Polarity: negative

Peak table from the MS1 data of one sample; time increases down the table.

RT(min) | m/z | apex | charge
2.05 | 686.171 | 2.7e1 | -
2.05 | 114.053 | 2.0e1 | -
2.05 | 565.039 | 1.5e1 | -
2.06 | 161.043 | 2.1e1 | -
2.06 | 130.085 | 3.7e1 | -
2.06 | 926.253 | 7.8e0 | -
2.07 | 183.015 | 1.3e1 | -
2.07 | 199.997 | 7.1e0 | -
2.07 | 1192.349 | 6.1e0 | -
2.08 | 1079.325 | 1.9e1 | 1
2.08 | 1619.989 | 1.3e1 | -
2.08 | 1853.601 | 9.8e0 | -
2.09 | 1466.469 | 9.1e0 | -
2.10 | 646.181 | 2.2e1 | -
2.11 | 1160.332 | 1.4e1 | -
2.11 | 835.212 | 7.1e0 | -
2.11 | 160.890 | 6.1e0 | -
2.11 | 1232.868 | 1.4e1 | -
2.13 | 1385.411 | 1.8e1 | 2
2.13 | 152.899 | 1.1e1 | -
2.13 | 134.981 | 7.6e0 | -
2.14 | 1305.404 | 6.1e0 | -
2.15 | 1692.001 | 8.1e0 | -
2.15 | 1079.797 | 6.1e0 | -
2.16 | 1539.471 | 8.1e0 | -
2.16 | 145.934 | 9.1e0 | -
2.18 | 440.048 | 1.1e1 | -
2.19 | 436.037 | 6.0e1 | -
2.20 | 438.037 | 1.6e1 | -
2.20 | 113.029 | 1.2e1 | -
2.21 | 161.045 | 3.4e1 | -
2.22 | 137.009 | 4.5e1 | -
2.22 | 152.898 | 1.0e1 | -
2.26 | 1157.103 | 5.0e1 | -
2.26 | 898.978 | 4.5e1 | -
2.26 | 868.958 | 1.9e1 | -
2.27 | 790.144 | 5.5e1 | -
2.27 | 145.049 | 4.9e1 | -
2.27 | 163.060 | 3.5e1 | -
2.27 | 1217.134 | 2.6e1 | -
2.27 | 894.972 | 1.2e1 | -
2.27 | 1135.170 | 6.4e1 | -
2.27 | 907.002 | 6.1e1 | -
2.27 | 1140.119 | 5.4e1 | -
2.27 | 1491.185 | 4.6e1 | -
2.27 | 132.027 | 4.2e1 | -
2.27 | 101.023 | 3.3e1 | -
2.27 | 772.048 | 2.8e1 | -
2.27 | 289.948 | 2.6e1 | -
2.27 | 583.036 | 1.9e1 | -
2.27 | 301.007 | 1.6e1 | -
2.27 | 229.021 | 1.6e1 | -
2.28 | 373.429 | 3.7e1 | -
2.28 | 1571.148 | 3.6e1 | -
2.28 | 1626.077 | 3.5e1 | -
2.28 | 535.087 | 3.4e1 | -
2.28 | 128.930 | 3.3e1 | -
2.28 | 795.005 | 3.2e1 | -
2.28 | 862.989 | 2.9e1 | -
2.28 | 388.041 | 2.7e1 | -
2.28 | 1919.160 | 2.4e1 | -
2.28 | 338.973 | 2.4e1 | -
2.29 | 176.002 | 3.8e1 | -
2.29 | 346.812 | 3.6e1 | -
2.29 | 1159.092 | 2.1e1 | -
2.29 | 1519.160 | 2.0e1 | -
2.29 | 115.022 | 1.4e1 | -
2.30 | 786.038 | 5.0e1 | -
2.31 | 802.002 | 6.4e1 | -
2.31 | 637.943 | 2.0e1 | -
2.32 | 522.926 | 5.2e1 | -
2.32 | 345.915 | 4.5e1 | -
2.32 | 247.839 | 2.2e1 | -
2.33 | 442.966 | 5.1e1 | -
2.33 | 589.027 | 2.7e1 | -
2.33 | 442.960 | 6.0e1 | -
2.33 | 424.958 | 3.5e1 | -
2.36 | 290.980 | 6.1e0 | -
2.38 | 137.009 | 4.7e1 | -
2.38 | 116.927 | 3.9e1 | -
2.38 | 520.965 | 7.1e0 | -
2.39 | 400.074 | 2.0e1 | -
2.39 | 173.866 | 8.1e0 | -
2.40 | 150.032 | 1.1e1 | -
2.41 | 119.049 | 2.4e1 | -
2.41 | 183.018 | 1.5e1 | -
2.42 | 367.066 | 3.6e1 | -
2.42 | 225.062 | 2.3e1 | -
2.43 | 142.943 | 2.2e1 | -
2.43 | 383.044 | 1.0e1 | -
2.43 | 413.001 | 9.1e0 | -
2.46 | 404.065 | 6.1e1 | -
2.46 | 401.992 | 5.7e1 | 1
2.46 | 611.140 | 2.7e1 | 1
2.46 | 101.021 | 2.4e1 | -
2.46 | 103.921 | 9.2e0 | -
2.46 | 472.956 | 7.1e0 | -
2.46 | 476.010 | 6.1e0 | -
2.47 | 101.025 | 1.6e1 | -
2.47 | 113.025 | 1.6e1 | -
2.48 | 146.944 | 8.8e0 | -
2.49 | 396.028 | 1.4e1 | -
2.49 | 111.009 | 1.7e1 | -
2.50 | 535.050 | 9.1e0 | -
2.51 | 146.940 | 1.1e1 | -
2.51 | 115.919 | 8.1e0 | -
2.51 | 132.866 | 7.1e0 | -
2.53 | 343.104 | 4.4e1 | -
2.55 | 102.946 | 1.4e1 | -
2.55 | 285.012 | 7.1e0 | -
2.56 | 147.044 | 2.8e1 | -
2.57 | 164.071 | 5.9e1 | -
2.57 | 536.092 | 1.2e1 | -
2.57 | 100.929 | 6.1e0 | -
2.58 | 493.027 | 5.3e1 | -
2.58 | 461.031 | 4.5e1 | -
2.58 | 511.036 | 2.0e1 | -
2.58 | 271.001 | 1.2e1 | -
2.59 | 367.122 | 9.1e0 | -
2.59 | 185.031 | 7.5e0 | -
2.60 | 611.151 | 2.4e1 | -
2.60 | 467.017 | 7.1e0 | -
2.60 | 115.924 | 7.1e0 | -
2.63 | 536.101 | 8.1e0 | -
2.65 | 183.017 | 1.7e1 | -
2.65 | 114.054 | 1.6e1 | -
2.65 | 470.966 | 1.0e1 | -
2.66 | 369.998 | 2.2e1 | -
2.66 | 565.051 | 1.1e1 | -
2.66 | 433.988 | 6.1e0 | -
2.66 | 153.017 | 3.6e1 | -
2.67 | 392.000 | 5.7e1 | -
2.67 | 207.088 | 3.2e1 | -
2.67 | 665.098 | 1.4e1 | -
2.67 | 113.022 | 1.3e1 | -
2.67 | 664.089 | 9.1e0 | -
2.67 | 115.039 | 8.6e0 | -
2.68 | 373.038 | 4.6e1 | -
2.68 | 388.039 | 1.7e1 | -
2.69 | 452.054 | 4.2e1 | -
2.69 | 646.175 | 1.5e1 | -
2.69 | 183.013 | 1.5e1 | -
2.69 | 513.175 | 1.4e1 | -
2.71 | 218.105 | 3.5e1 | -
2.73 | 102.950 | 1.8e1 | -
2.74 | 338.087 | 4.4e1 | -
2.74 | 478.041 | 6.1e0 | -
2.76 | 116.928 | 3.5e1 | -
2.77 | 279.952 | 3.2e1 | -
2.77 | 138.055 | 4.9e1 | -
2.77 | 373.040 | 2.7e1 | -
2.78 | 384.041 | 3.1e1 | -
2.78 | 514.216 | 2.0e1 | -
2.78 | 103.916 | 1.2e1 | -
2.78 | 115.918 | 7.1e0 | -
2.79 | 504.085 | 6.3e1 | -
2.80 | 173.870 | 7.1e0 | -
2.81 | 833.307 | 9.1e0 | -
2.81 | 536.124 | 8.6e0 | -
2.82 | 172.829 | 9.1e0 | -
2.85 | 145.931 | 6.1e0 | -
2.86 | 620.006 | 6.7e0 | -
2.87 | 353.091 | 5.4e1 | -
2.87 | 548.991 | 1.7e1 | -
2.87 | 183.014 | 1.3e1 | -
2.88 | 315.071 | 3.5e1 | -
2.88 | 446.080 | 2.1e1 | -
2.88 | 134.866 | 9.1e0 | -
2.89 | 218.874 | 6.1e0 | -
2.91 | 102.950 | 1.5e1 | -
2.92 | 174.877 | 1.2e1 | -
2.93 | 121.025 | 1.0e1 | -
2.93 | 100.930 | 8.1e0 | -
2.93 | 463.049 | 5.5e1 | -
2.94 | 134.985 | 6.5e0 | -
2.95 | 146.936 | 7.1e0 | -
2.96 | 359.017 | 1.6e1 | -
2.96 | 422.067 | 1.0e1 | -
2.96 | 565.038 | 7.1e0 | -
2.97 | 456.979 | 4.9e1 | -
2.97 | 482.992 | 1.1e1 | -
2.97 | 474.946 | 1.0e1 | -
2.97 | 552.962 | 8.1e0 | -
2.98 | 390.058 | 2.7e1 | -
2.98 | 259.016 | 2.2e1 | -
2.99 | 290.980 | 6.1e0 | -
2.99 | 158.970 | 2.2e1 | -
3.02 | 322.089 | 4.8e1 | -
3.03 | 190.925 | 6.1e0 | -
3.04 | 385.120 | 1.3e1 | -
3.06 | 134.871 | 1.1e1 | -
3.08 | 103.920 | 1.4e1 | -
3.08 | 174.872 | 6.5e0 | -
3.09 | 116.927 | 4.0e1 | -
3.09 | 102.947 | 1.7e1 | -
3.12 | 372.045 | 6.4e1 | -
3.12 | 490.966 | 5.1e1 | -
3.12 | 896.000 | 4.6e1 | -
3.12 | 520.954 | 4.6e1 | -
3.12 | 814.057 | 3.3e1 | -
3.12 | 152.893 | 2.9e1 | -
3.12 | 306.079 | 2.3e1 | -
3.13 | 388.037 | 1.3e1 | -
3.13 | 573.902 | 6.1e0 | -
3.15 | 509.938 | 6.1e0 | -
3.15 | 412.029 | 2.6e1 | -
3.15 | 115.919 | 1.0e1 | -
3.16 | 183.012 | 1.6e1 | -
3.17 | 655.143 | 6.1e0 | -
3.19 | 170.833 | 8.3e0 | -
3.21 | 109.030 | 1.0e1 | -
3.23 | 146.935 | 8.1e0 | -
3.24 | 134.867 | 1.1e1 | -
3.24 | 168.841 | 1.0e1 | -
3.26 | 209.048 | 1.6e1 | -
3.26 | 115.924 | 1.0e1 | -
3.26 | 173.867 | 9.1e0 | -
3.26 | 125.872 | 7.1e0 | -
3.26 | 162.985 | 7.8e0 | -
3.27 | 502.007 | 8.1e0 | -
3.32 | 102.948 | 2.4e1 | -
3.32 | 172.826 | 8.1e0 | -
3.32 | 117.933 | 7.7e0 | -
3.33 | 146.939 | 1.0e1 | -
3.35 | 137.008 | 4.9e1 | -
3.36 | 605.160 | 9.1e0 | -
3.37 | 170.833 | 1.2e1 | -
3.37 | 448.828 | 2.0e1 | -
3.37 | 196.886 | 1.1e1 | -
3.38 | 642.984 | 6.5e1 | 1
3.38 | 1094.046 | 2.5e1 | -
3.38 | 1137.103 | 1.9e1 | -
3.39 | 574.053 | 6.2e1 | -
3.39 | 978.108 | 5.9e1 | -
3.39 | 1091.039 | 4.8e1 | -
3.39 | 935.080 | 3.4e1 | -
3.39 | 247.838 | 2.6e1 | -
3.40 | 240.998 | 4.4e1 | -
3.40 | 372.042 | 3.7e1 | -
3.40 | 609.099 | 3.6e1 | -
3.40 | 1046.005 | 3.2e1 | -
3.40 | 517.024 | 1.6e1 | -
3.40 | 367.089 | 1.3e1 | -
3.41 | 152.894 | 3.8e1 | -
3.41 | 529.005 | 3.0e1 | -
3.41 | 703.068 | 2.9e1 | -
3.41 | 499.966 | 2.5e1 | -
3.42 | 695.919 | 2.5e1 | -
3.42 | 226.878 | 2.5e1 | -
3.42 | 595.951 | 1.1e1 | -
3.42 | 517.986 | 4.8e1 | -
3.42 | 547.970 | 3.4e1 | -
3.42 | 502.982 | 2.3e1 | -
3.43 | 543.968 | 2.6e1 | -
3.43 | 538.194 | 1.5e1 | -
3.44 | 530.039 | 4.8e1 | -
3.44 | 208.036 | 4.6e1 | -
3.45 | 224.066 | 5.0e1 | -
3.45 | 440.034 | 6.1e0 | -
3.47 | 183.018 | 2.0e1 | -
3.48 | 611.130 | 1.0e1 | -
3.48 | 306.074 | 7.1e0 | -
3.49 | 494.092 | 5.5e1 | -
3.53 | 1216.941 | 1.0e1 | -
3.53 | 138.054 | 8.1e0 | -
3.53 | 135.044 | 1.0e1 | -
3.53 | 463.053 | 8.7e0 | -
3.53 | 132.869 | 7.1e0 | -
3.54 | 223.060 | 1.5e1 | -
3.54 | 144.050 | 7.1e0 | -
3.54 | 145.928 | 6.1e0 | -
3.55 | 103.918 | 1.2e1 | -
3.56 | 293.123 | 3.1e1 | -
3.59 | 449.200 | 1.3e1 | -
3.59 | 117.931 | 7.1e0 | -
3.60 | 275.153 | 5.5e1 | -
3.60 | 102.949 | 2.3e1 | -
3.60 | 451.038 | 2.0e1 | -
3.60 | 450.051 | 1.1e1 | -
3.60 | 172.836 | 1.0e1 | -
3.62 | 173.873 | 9.1e0 | -
3.62 | 162.987 | 6.1e0 | -
3.64 | 114.937 | 6.5e0 | -
3.65 | 306.079 | 7.7e0 | -
3.66 | 293.126 | 2.1e1 | -
3.66 | 125.875 | 1.3e1 | -
3.66 | 100.931 | 1.1e1 | -
3.66 | 146.944 | 9.1e0 | -
3.67 | 103.924 | 1.3e1 | -
3.67 | 206.972 | 8.1e0 | -
3.67 | 205.049 | 8.1e0 | -
3.67 | 408.025 | 6.1e0 | -
3.68 | 581.179 | 2.2e1 | -
3.69 | 484.135 | 9.0e0 | -
3.70 | 247.059 | 5.2e1 | -
3.70 | 455.099 | 3.7e1 | -
3.70 | 509.090 | 3.2e1 | -
3.70 | 170.834 | 1.3e1 | -
3.70 | 1697.585 | 8.6e0 | -
3.70 | 448.064 | 2.3e1 | -
3.71 | 183.016 | 1.6e1 | -
3.72 | 190.053 | 1.4e1 | -
3.72 | 146.941 | 1.3e1 | -
3.72 | 103.918 | 8.1e0 | -
3.74 | 385.116 | 5.5e1 | -
3.74 | 173.867 | 1.1e1 | -
3.74 | 118.993 | 6.1e0 | -
3.75 | 1133.306 | 6.2e1 | -
3.75 | 223.060 | 6.1e1 | -
3.75 | 793.125 | 4.6e1 | -
3.75 | 857.145 | 3.2e1 | -
3.75 | 492.093 | 2.6e1 | -
3.75 | 168.838 | 1.0e1 | -
3.75 | 828.089 | 3.0e1 | -
3.76 | 137.007 | 4.8e1 | -
3.77 | 172.832 | 1.1e1 | -
3.77 | 101.022 | 8.1e0 | -
3.78 | 145.929 | 7.1e0 | -
3.80 | 492.979 | 3.7e1 | -
3.80 | 259.012 | 2.9e1 | -
3.80 | 514.160 | 1.9e1 | -
3.80 | 523.977 | 1.7e1 | -
3.80 | 845.148 | 1.5e1 | -
3.80 | 290.979 | 1.5e1 | -
3.81 | 443.110 | 4.1e1 | -
3.81 | 152.894 | 2.9e1 | -
3.81 | 651.083 | 9.9e0 | -
3.82 | 535.993 | 5.3e1 | -
3.82 | 521.992 | 4.4e1 | -
3.82 | 784.126 | 1.8e1 | -
3.82 | 638.962 | 1.7e1 | -
3.83 | 532.040 | 6.1e1 | -
3.83 | 526.042 | 6.0e1 | -
3.83 | 396.166 | 4.5e1 | -
3.83 | 811.317 | 4.0e1 | 1
3.83 | 881.151 | 3.5e1 | -
3.84 | 509.979 | 6.3e1 | -
3.84 | 427.103 | 6.2e1 | 1
3.84 | 795.190 | 6.0e1 | 1
3.84 | 473.082 | 6.0e1 | -
3.84 | 116.927 | 5.2e1 | -
3.84 | 305.961 | 2.8e1 | -
3.84 | 1311.203 | 2.4e1 | -
3.84 | 502.037 | 1.9e1 | -
3.84 | 980.068 | 9.1e0 | -
3.85 | 607.167 | 6.2e1 | -
3.85 | 511.976 | 5.1e1 | -
3.85 | 522.978 | 4.9e1 | -
3.85 | 518.984 | 4.3e1 | -
3.85 | 519.997 | 4.2e1 | -
3.85 | 367.097 | 3.5e1 | -
3.85 | 134.869 | 1.6e1 | -
3.85 | 584.955 | 1.4e1 | -
3.87 | 477.178 | 4.7e1 | -
3.91 | 557.026 | 5.5e1 | -
3.91 | 450.013 | 1.7e1 | -
3.92 | 993.080 | 5.1e1 | -
3.92 | 879.180 | 4.6e1 | -
3.92 | 290.988 | 4.1e1 | -
3.92 | 627.946 | 3.6e1 | -
3.92 | 981.094 | 3.0e1 | -
3.92 | 248.846 | 2.7e1 | -
3.92 | 994.109 | 2.3e1 | -
3.92 | 674.599 | 1.4e1 | -
3.92 | 652.127 | 5.0e1 | -
3.92 | 259.011 | 4.5e1 | -
3.92 | 1352.222 | 4.1e1 | -
3.92 | 855.156 | 3.9e1 | -
3.92 | 345.914 | 3.0e1 | -
3.92 | 484.057 | 2.9e1 | -
3.92 | 247.836 | 2.3e1 | -
3.92 | 534.989 | 2.1e1 | -
3.92 | 537.059 | 1.6e1 | -
3.92 | 217.050 | 1.2e1 | -
3.93 | 482.071 | 6.1e1 | -
3.93 | 631.145 | 2.1e1 | -
3.93 | 337.003 | 1.3e1 | -
3.94 | 677.108 | 1.9e1 | -
3.94 | 168.837 | 1.0e1 | -
3.94 | 183.016 | 1.0e1 | -
3.95 | 501.129 | 2.2e1 | -
3.95 | 709.068 | 8.1e0 | -
3.96 | 551.170 | 6.3e1 | -
3.97 | 172.828 | 1.3e1 | -
3.97 | 455.074 | 2.5e1 | -
3.97 | 600.971 | 2.1e1 | -
3.98 | 206.055 | 6.0e1 | -
3.98 | 610.151 | 5.6e1 | -
3.98 | 769.210 | 3.2e1 | -
3.98 | 577.140 | 2.6e1 | -
3.98 | 784.161 | 1.5e1 | -
3.99 | 357.133 | 4.8e1 | -
3.99 | 164.046 | 4.5e1 | -
3.99 | 734.153 | 3.1e1 | -
3.99 | 427.104 | 1.7e1 | -
4.00 | 121.030 | 1.4e1 | -
4.00 | 611.167 | 1.3e1 | -
4.00 | 146.935 | 8.1e0 | -
4.00 | 229.017 | 7.7e0 | -
4.01 | 667.193 | 4.1e1 | -
